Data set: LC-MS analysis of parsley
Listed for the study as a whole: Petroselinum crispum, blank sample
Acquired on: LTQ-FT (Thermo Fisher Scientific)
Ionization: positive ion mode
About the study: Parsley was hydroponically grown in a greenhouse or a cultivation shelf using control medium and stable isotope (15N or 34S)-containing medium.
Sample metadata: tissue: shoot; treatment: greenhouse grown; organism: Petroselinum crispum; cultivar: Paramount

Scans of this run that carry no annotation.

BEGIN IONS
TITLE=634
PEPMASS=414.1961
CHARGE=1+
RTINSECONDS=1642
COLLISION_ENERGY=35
163.8152 20
170.9486 24
170.9555 26
199.0965 41
259.0807 44
276.9670 18
295.1031 100
334.8542 40
375.7393 24
381.0392 41
END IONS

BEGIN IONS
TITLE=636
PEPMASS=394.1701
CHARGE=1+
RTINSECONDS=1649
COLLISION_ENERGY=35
101.0426 21
103.0482 18
215.0916 100
255.1314 18
255.1849 21
263.1858 16
263.2514 24
370.8829 22
381.0363 58
389.0150 20
END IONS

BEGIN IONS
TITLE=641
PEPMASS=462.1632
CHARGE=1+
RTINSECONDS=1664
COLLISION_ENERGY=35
237.1207 18
251.0947 30
251.1329 15
251.9157 14
251.9334 13
356.7505 16
427.1284 100
430.5185 13
460.4075 22
460.5476 13
END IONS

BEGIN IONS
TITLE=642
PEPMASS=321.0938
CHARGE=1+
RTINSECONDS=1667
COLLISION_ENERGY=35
236.1393 100
END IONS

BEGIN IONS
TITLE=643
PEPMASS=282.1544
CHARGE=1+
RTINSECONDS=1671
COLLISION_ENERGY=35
65.9213 100
73.8766 77
73.8787 82
84.8728 93
134.8204 69
146.9554 85
160.8094 74
160.8198 95
195.9658 93
204.0905 90
END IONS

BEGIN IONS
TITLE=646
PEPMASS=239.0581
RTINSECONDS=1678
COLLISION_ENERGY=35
221.0478 100
END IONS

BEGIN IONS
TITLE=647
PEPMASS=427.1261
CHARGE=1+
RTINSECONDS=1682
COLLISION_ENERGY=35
210.0739 33
235.0602 39
306.9434 50
308.0651 43
330.1667 64
365.2778 33
381.0316 74
409.2566 100
417.1608 51
418.2063 35
END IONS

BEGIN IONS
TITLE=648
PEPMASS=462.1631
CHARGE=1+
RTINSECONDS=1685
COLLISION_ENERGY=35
124.1625 42
136.8446 32
184.1692 53
184.2037 35
248.2157 36
263.2717 33
334.8510 77
347.0720 35
391.2325 36
409.2602 100
END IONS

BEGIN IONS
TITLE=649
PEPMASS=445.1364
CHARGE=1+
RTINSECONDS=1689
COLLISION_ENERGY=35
138.8846 26
161.9600 25
185.9914 29
283.1035 100
315.7129 55
334.8481 54
334.8826 28
378.6896 27
381.0365 62
427.0521 39
END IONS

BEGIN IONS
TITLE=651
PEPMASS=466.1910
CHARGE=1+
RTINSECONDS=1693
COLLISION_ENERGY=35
133.1600 72
204.8370 70
334.8535 100
334.9319 85
351.6614 79
364.1025 85
381.0471 96
420.0337 65
435.4175 81
460.4340 63
END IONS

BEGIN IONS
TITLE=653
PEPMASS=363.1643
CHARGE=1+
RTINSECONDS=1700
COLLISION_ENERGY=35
90.0789 74
134.8212 34
136.1322 40
201.1315 100
248.2176 42
248.2408 41
248.2609 35
318.7765 63
334.8559 80
356.3937 43
END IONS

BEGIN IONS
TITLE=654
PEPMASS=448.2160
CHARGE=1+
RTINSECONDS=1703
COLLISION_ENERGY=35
117.9640 33
160.1205 45
166.0860 94
319.0580 100
371.2503 66
381.0424 72
409.2701 65
415.0093 28
441.8391 28
442.0745 40
END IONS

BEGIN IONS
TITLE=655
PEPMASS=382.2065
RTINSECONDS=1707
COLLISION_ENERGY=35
110.8878 46
134.1090 43
220.9933 48
221.0037 46
292.8264 50
292.8448 46
304.9911 63
315.7124 100
316.8000 63
334.8393 95
END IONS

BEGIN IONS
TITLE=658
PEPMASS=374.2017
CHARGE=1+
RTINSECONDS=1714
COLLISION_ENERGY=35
98.0318 18
104.9348 17
115.8566 19
134.8307 29
163.9267 21
165.0670 19
195.1231 100
214.0861 22
321.9635 17
322.9560 33
END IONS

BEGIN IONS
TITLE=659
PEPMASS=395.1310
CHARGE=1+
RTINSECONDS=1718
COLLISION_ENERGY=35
104.9991 36
168.8218 31
168.8302 35
168.8579 32
181.0970 84
209.1794 48
232.0885 100
371.7344 82
377.2903 38
377.4554 34
END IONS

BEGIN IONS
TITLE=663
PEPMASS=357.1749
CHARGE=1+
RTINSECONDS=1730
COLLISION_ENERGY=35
102.9264 85
110.9918 59
132.8997 56
132.9120 66
132.9180 100
157.8025 55
266.2246 77
266.2503 60
288.8114 82
334.8649 70
END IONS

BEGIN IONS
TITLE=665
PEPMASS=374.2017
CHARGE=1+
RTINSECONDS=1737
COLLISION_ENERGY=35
132.9069 64
135.9350 52
169.9419 74
169.9742 49
252.9663 54
253.0061 51
259.1402 100
334.8362 94
334.8580 94
340.8766 65
END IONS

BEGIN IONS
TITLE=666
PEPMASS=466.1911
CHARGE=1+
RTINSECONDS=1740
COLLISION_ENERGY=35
146.9849 12
221.2222 10
221.2317 10
315.7177 16
334.8510 25
349.0804 13
349.1061 15
392.0637 100
409.2591 26
420.3893 9
END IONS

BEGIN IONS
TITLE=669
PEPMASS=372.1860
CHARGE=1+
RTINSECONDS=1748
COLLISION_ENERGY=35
120.8356 16
165.1124 27
198.1139 11
210.1129 44
259.0813 38
263.8747 14
279.8702 12
295.1024 100
327.1433 11
327.1670 19
END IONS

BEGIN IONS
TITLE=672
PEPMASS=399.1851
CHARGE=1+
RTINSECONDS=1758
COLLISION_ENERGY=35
184.1643 40
234.0798 22
267.1441 100
325.1539 27
327.1482 30
327.3022 23
356.3574 23
367.4311 31
392.8169 26
392.8481 33
END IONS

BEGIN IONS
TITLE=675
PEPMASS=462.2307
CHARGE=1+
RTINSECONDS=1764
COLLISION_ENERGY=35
166.0864 100
219.1232 37
297.1549 30
305.0974 3
345.1552 15
363.1656 12
381.1766 21
389.7444 4
424.9953 3
444.2446 30
END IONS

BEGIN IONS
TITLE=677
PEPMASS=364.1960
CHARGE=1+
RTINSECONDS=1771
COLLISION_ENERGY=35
125.9957 62
128.1241 43
132.8352 49
171.1013 57
177.7974 63
202.1433 54
240.7480 40
278.0750 43
302.0488 40
334.8488 100
END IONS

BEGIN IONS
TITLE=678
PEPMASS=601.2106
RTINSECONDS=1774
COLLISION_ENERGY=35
177.9845 14
315.7123 18
334.8423 24
381.0267 25
439.1581 100
441.9919 11
442.0038 10
480.4323 14
502.0727 10
581.5329 11
END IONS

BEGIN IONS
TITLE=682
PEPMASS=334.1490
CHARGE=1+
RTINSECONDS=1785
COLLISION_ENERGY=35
124.9119 34
125.9537 34
153.0042 34
170.0730 43
170.1003 40
188.1099 33
188.1142 30
188.1288 29
315.7033 100
END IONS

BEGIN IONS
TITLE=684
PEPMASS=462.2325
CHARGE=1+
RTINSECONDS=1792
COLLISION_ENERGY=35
166.0864 100
167.0898 67
172.8257 2
209.9769 3
276.2439 3
297.1547 73
306.7115 4
401.4243 4
409.2446 4
425.0052 4
END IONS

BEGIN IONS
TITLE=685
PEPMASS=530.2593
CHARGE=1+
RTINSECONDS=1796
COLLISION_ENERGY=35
166.0863 100
167.1067 57
203.1300 18
227.0306 18
334.8526 17
347.1694 37
381.0384 30
395.6741 13
409.2603 31
480.4341 64
END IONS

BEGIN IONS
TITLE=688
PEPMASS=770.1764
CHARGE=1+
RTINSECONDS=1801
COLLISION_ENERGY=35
480.4395 3
554.1060 6
566.1054 43
572.1149 3
623.1272 3
641.1377 100
677.1392 2
695.1494 12
752.1729 4
END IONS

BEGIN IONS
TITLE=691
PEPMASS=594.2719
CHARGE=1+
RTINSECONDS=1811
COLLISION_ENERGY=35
315.7195 58
381.0384 77
409.2608 100
424.6542 43
424.8080 48
425.0064 45
460.2230 42
460.4236 50
480.4398 89
587.0329 39
END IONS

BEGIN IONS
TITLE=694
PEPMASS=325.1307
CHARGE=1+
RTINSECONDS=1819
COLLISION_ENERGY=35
212.0820 3
268.1444 100
269.1480 17
END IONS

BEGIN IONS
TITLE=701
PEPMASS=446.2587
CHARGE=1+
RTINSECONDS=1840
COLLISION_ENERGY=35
239.1490 100
END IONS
